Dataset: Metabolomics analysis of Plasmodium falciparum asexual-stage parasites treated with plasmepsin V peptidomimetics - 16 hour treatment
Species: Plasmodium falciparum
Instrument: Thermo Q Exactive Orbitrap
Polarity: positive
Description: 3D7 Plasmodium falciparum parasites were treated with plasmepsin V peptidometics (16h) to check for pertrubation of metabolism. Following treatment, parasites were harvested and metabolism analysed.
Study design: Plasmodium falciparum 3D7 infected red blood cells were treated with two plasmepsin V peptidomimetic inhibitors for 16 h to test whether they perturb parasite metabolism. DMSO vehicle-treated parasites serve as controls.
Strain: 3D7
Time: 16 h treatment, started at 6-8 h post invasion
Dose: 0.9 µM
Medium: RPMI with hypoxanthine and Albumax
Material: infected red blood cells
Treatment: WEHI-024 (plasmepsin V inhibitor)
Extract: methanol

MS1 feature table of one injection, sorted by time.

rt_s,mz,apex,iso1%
353,87.518,6.9e4,-
353,185.128,6.7e4,-
353,90.744,5.4e4,-
353,495.883,4.5e4,-
353,645.541,4.1e4,-
354,947.794,4.7e4,-
354,612.834,4.3e4,-
355,1094.748,7.7e4,-
355,128.962,7.4e4,-
355,824.558,4.7e4,-
355,1198.742,3.9e4,-
355,274.898,3.6e4,-
355,818.711,8.8e4,-
355,915.792,8.5e4,-
355,760.789,6.2e4,-
355,128.936,5.6e4,-
355,87.400,5.2e4,-
355,87.735,4.6e4,-
355,497.339,4.1e4,-
355,832.578,3.8e4,-
356,836.671,3.0e5,-
356,123.055,1.4e5,-
356,90.633,1.1e5,-
356,175.086,7.3e4,-
356,128.963,6.7e4,-
356,87.518,6.6e4,-
356,218.111,4.8e4,-
356,831.698,3.9e4,-
356,840.569,3.8e4,-
357,844.729,8.3e4,-
357,796.583,5.7e4,-
357,969.777,4.4e4,-
357,848.572,4.3e4,-
357,928.755,4.1e4,-
357,246.170,4.1e4,-
358,128.945,5.6e4,-
359,926.785,1.3e5,-
359,857.646,1.1e5,-
359,830.715,7.6e4,-
359,937.774,6.4e4,-
359,559.856,6.3e4,-
359,499.828,3.6e4,-
360,128.969,6.6e4,-
360,779.831,4.8e4,-
361,592.798,5.8e4,-
361,863.693,4.3e4,-
361,550.870,3.9e4,-
362,87.518,5.8e4,-
363,194.084,5.0e4,-
363,903.818,3.7e4,-
364,1083.756,5.0e4,-
364,403.885,4.3e4,-
365,834.594,4.5e4,-
366,957.783,7.7e4,-
366,690.561,3.9e4,-
368,1094.748,6.7e4,-
368,100.112,5.2e4,-
368,1032.760,4.4e4,-
368,343.285,3.7e4,-
369,720.773,6.1e4,-
369,823.662,5.1e4,-
369,834.656,3.7e4,-
369,146.060,3.6e4,-
370,906.773,1.3e5,-
370,874.790,5.2e4,-
370,128.934,4.5e4,-
370,759.320,3.8e4,-
371,128.936,6.4e4,-
371,782.773,5.5e4,-
371,398.340,5.1e4,-
371,128.972,4.4e4,-
372,948.771,4.9e4,-
372,780.803,4.1e4,-
373,1147.727,5.6e4,-
373,676.545,5.6e4,-
373,823.559,4.1e4,-
373,664.348,3.8e4,-
373,466.843,5.5e4,-
373,87.518,5.1e4,-
374,592.832,9.8e4,-
374,251.164,5.6e4,-
374,250.188,5.5e4,-
374,539.847,5.1e4,-
374,790.321,4.0e4,-
374,856.504,3.8e4,-
376,90.744,5.2e4,-
376,196.132,4.3e4,-
376,810.654,4.1e4,-
376,941.627,4.1e4,-
376,1116.737,4.0e4,-
377,968.774,2.3e5,-
377,858.650,5.6e4,-
377,87.624,5.3e4,-
377,781.549,3.7e4,-
378,1273.699,4.1e4,-
378,874.302,3.8e4,-
379,937.775,7.7e4,-
379,130.086,5.5e4,-
379,90.744,5.4e4,-
379,87.518,5.2e4,-
379,298.096,4.8e4,-
379,835.530,4.7e4,-
379,748.329,4.2e4,-
379,831.629,3.8e4,-
380,842.800,1.8e5,-
380,1220.723,1.0e5,-
380,859.659,7.9e4,54
380,1074.738,6.5e4,-
380,979.765,5.5e4,-
380,780.801,4.8e4,-
380,675.339,3.7e4,-
381,895.783,7.0e4,-
381,128.937,4.1e4,-
381,1032.752,3.7e4,-
383,130.159,7.2e4,-
384,128.966,4.8e4,-
384,832.313,3.9e4,-
385,1105.739,6.3e4,-
385,1041.766,5.1e4,-
385,801.311,4.2e4,-
385,475.874,3.8e4,-
387,220.118,4.5e4,-
387,969.776,4.1e4,-
387,749.800,3.6e4,-
387,622.357,3.6e4,-
388,128.963,6.9e4,-
388,429.375,6.4e4,-
388,317.172,3.8e4,-
388,927.793,3.7e4,-
389,1231.709,4.4e4,-
389,696.818,4.1e4,-
389,1242.703,3.7e4,-
391,812.548,1.1e5,-
391,537.874,7.6e4,-
391,236.922,4.2e4,-
392,87.518,4.2e4,-
392,187.180,3.7e4,-
393,428.372,1.9e5,-
393,1021.757,6.3e4,-
393,239.162,4.8e4,-
393,399.347,4.3e4,-
394,170.081,8.0e4,-
394,128.934,4.0e4,-
395,1114.757,1.1e5,-
395,128.961,6.7e4,-
397,128.943,6.1e4,-
397,780.795,6.0e4,-
398,1010.766,1.2e5,-
399,1052.758,1.7e5,-
399,789.818,1.4e5,-
403,717.330,4.0e4,-
404,831.809,1.3e5,-
404,853.791,8.5e4,-
404,128.937,7.1e4,-
405,948.773,4.2e4,-
406,427.360,4.3e4,-
407,843.302,3.7e4,-
409,128.970,6.6e4,-
409,128.943,6.0e4,-
410,1031.779,3.8e4,-
411,435.854,4.0e4,-
412,144.982,2.9e5,-
413,275.913,4.9e4,-
414,780.550,6.1e4,-
416,128.933,4.2e4,-
416,844.729,4.1e4,-
417,759.319,4.1e4,-
417,927.286,4.0e4,-
418,780.542,6.3e4,-
418,948.771,4.1e4,-
419,811.799,8.4e4,-
419,249.157,3.6e4,-
420,168.123,7.3e4,-
421,151.096,1.3e5,-
421,1074.738,6.1e4,-
422,999.775,8.7e4,-
422,1178.731,5.5e4,-
422,173.079,5.1e4,-
422,885.294,4.6e4,-
422,1032.755,4.0e4,-
422,696.818,3.9e4,-
423,1158.723,5.3e4,-
424,612.833,4.9e4,-
424,465.885,4.5e4,-
424,875.776,4.3e4,-
425,1136.741,1.3e5,-
425,128.943,5.8e4,-
425,1063.747,5.0e4,-
425,916.294,3.5e4,-
426,128.962,5.9e4,-
426,1189.721,4.4e4,-
427,1012.736,3.8e4,-
427,466.846,3.8e4,-
427,927.283,3.7e4,-
428,1053.759,4.3e4,-
429,276.195,6.5e4,-
429,239.127,4.2e4,-
429,506.874,4.1e4,-
430,758.819,1.6e5,-
431,592.832,9.6e4,-
431,832.311,3.8e4,-
432,327.007,5.8e4,-
432,128.963,5.6e4,-
432,393.863,4.6e4,-
433,146.980,1.4e5,-
433,128.943,5.2e4,-
433,241.154,4.5e4,-
433,1011.266,3.7e4,-
434,171.149,9.3e4,-
434,864.781,4.0e4,-
436,158.154,4.4e4,-
437,128.970,4.3e4,-
438,466.840,3.7e4,-
438,310.243,3.5e4,-
443,218.110,5.1e4,-
443,257.149,4.7e4,-
443,592.798,4.6e4,-
444,329.004,5.9e4,-
446,192.138,1.7e5,-
447,234.133,2.4e5,12
447,223.096,1.9e5,-
447,123.055,1.9e5,-
447,279.158,1.5e5,-
447,400.243,1.3e5,17
447,383.217,9.2e4,-
447,207.124,6.4e4,-
447,130.966,5.8e4,-
447,199.169,5.3e4,-
447,249.205,5.2e4,-
447,163.133,4.2e4,-
448,114.091,1.3e5,-
448,173.128,7.2e4,-
448,152.128,4.8e4,-
448,424.341,4.0e4,-
448,135.101,3.8e4,-
448,217.180,3.8e4,-
449,231.185,4.8e4,-
449,365.206,4.4e4,-
449,301.141,3.6e4,-
450,405.199,1.3e5,-
450,138.091,4.8e4,-
450,215.175,4.6e4,-
450,833.648,3.9e4,-
451,239.139,1.6e5,14
451,522.354,1.2e5,34
451,143.118,1.0e5,-
451,193.143,6.4e4,-
451,256.164,4.9e4,-
451,480.344,4.4e4,-
452,195.065,3.8e5,-
452,387.248,3.6e5,30
452,195.123,2.4e5,-
452,546.353,2.2e5,-
452,177.054,1.9e5,-
452,151.032,1.8e5,-
452,239.089,1.4e5,-
452,520.336,9.1e4,-
452,216.159,7.4e4,-
452,519.324,7.2e4,-
452,211.133,7.0e4,-
452,540.304,7.0e4,-
452,469.338,6.7e4,-
452,215.126,5.9e4,-
452,157.083,5.6e4,-
453,230.247,2.1e5,-
453,426.357,1.8e5,-
454,603.272,3.2e5,-
455,468.205,2.3e5,-
455,118.830,1.9e5,-
456,566.428,2.7e5,-
456,100.109,2.6e5,-
456,173.079,2.4e5,-
457,453.594,1.9e5,-
458,230.102,3.7e5,-
458,475.827,3.5e5,-
458,424.279,2.9e5,-
458,226.180,2.5e5,-
458,272.233,2.3e5,-
459,331.253,3.9e5,54
459,166.050,3.1e5,-
459,838.681,2.0e5,-
459,616.182,1.8e5,-
459,452.358,1.7e5,-
459,836.666,1.7e5,-
459,703.570,1.4e5,-
460,758.566,1.4e5,63
460,300.204,1.1e5,-
460,289.998,1.0e5,-
460,733.909,1.0e5,-
460,355.969,9.8e4,-
460,809.649,9.3e4,-
460,340.315,9.0e4,-
460,383.216,8.5e4,-
461,761.586,1.8e5,-
461,734.566,1.6e5,-
461,660.376,1.2e5,-
461,284.331,1.1e5,-
461,817.704,1.0e5,-
461,783.569,1.0e5,-
461,811.665,9.9e4,-
461,788.672,9.8e4,-
461,702.406,8.7e4,-
461,236.073,7.8e4,-
462,304.299,2.3e5,27
462,786.596,1.5e5,52
462,235.080,1.3e5,-
462,266.138,9.5e4,-
462,690.408,8.9e4,-
462,668.425,8.4e4,-
462,549.868,6.8e4,-
462,130.966,5.9e4,-
462,778.828,3.5e5,18
462,239.139,7.8e4,-
462,506.873,7.0e4,-
462,801.680,6.4e4,-
462,832.310,5.1e4,-
463,862.810,1.6e5,-
463,405.198,1.0e5,-
463,269.160,8.7e4,-
463,695.849,6.1e4,-
463,475.872,5.1e4,-
464,424.863,3.8e5,-
464,552.809,2.5e5,-
464,244.154,1.3e5,-
464,801.813,8.6e4,-
464,128.967,6.1e4,-
464,718.535,3.9e4,-
465,1052.758,1.9e5,-
465,738.810,1.8e5,-
465,592.796,6.8e4,-
465,780.801,5.5e4,-
466,1030.776,1.6e5,-
466,895.782,9.1e4,-
466,128.963,6.8e4,-
466,1083.753,4.5e4,-
466,274.897,4.0e4,-
467,466.842,8.4e4,-
467,698.791,7.8e4,-
467,782.773,6.7e4,-
467,539.846,6.4e4,-
467,275.913,6.0e4,-
467,759.318,5.3e4,-
467,295.165,5.0e4,-
467,1242.701,4.7e4,-
467,230.247,4.1e4,-
467,332.257,4.1e4,-
467,670.944,3.8e4,-
468,486.867,3.9e5,-
468,685.828,1.4e5,-
468,124.039,6.1e4,-
468,455.159,5.8e4,-
469,654.828,3.1e5,-
469,381.903,6.0e4,-
469,495.882,5.3e4,-
470,968.774,2.9e5,-
470,1136.739,1.3e5,-
470,447.848,4.4e4,-
470,342.885,4.0e4,-
471,208.938,1.2e5,-
471,398.884,9.4e4,-
471,393.165,7.0e4,-
471,1147.728,5.4e4,-
471,134.081,4.6e4,-
472,152.070,3.3e5,-
472,196.063,2.7e5,-
472,134.060,1.6e5,-
472,999.773,1.1e5,-
472,128.943,6.9e4,-
472,382.178,6.1e4,-
472,276.914,5.6e4,-
472,228.083,5.2e4,-
473,486.836,1.8e5,-
473,705.837,1.8e5,-
473,592.835,1.3e5,-
473,559.856,9.3e4,-
473,1158.720,6.2e4,-
473,695.850,6.0e4,-
473,444.873,4.7e4,-
473,735.572,4.5e4,-
473,196.078,4.1e4,-
474,358.892,2.5e5,-
474,527.886,1.1e5,-
474,150.055,9.3e4,-
474,128.963,6.1e4,-
474,885.793,5.9e4,-
474,928.755,5.2e4,-
474,188.031,4.9e4,-
475,946.792,1.8e5,-
475,1114.756,1.0e5,-
475,979.763,7.3e4,-
476,570.846,3.3e5,-
476,128.938,7.9e4,-
476,340.190,6.5e4,-
476,227.138,4.5e4,-
476,1273.705,4.2e4,-
476,927.284,4.1e4,-
477,592.799,7.3e4,-
478,748.328,6.4e4,-
478,465.885,6.1e4,-
478,130.966,8.2e4,-
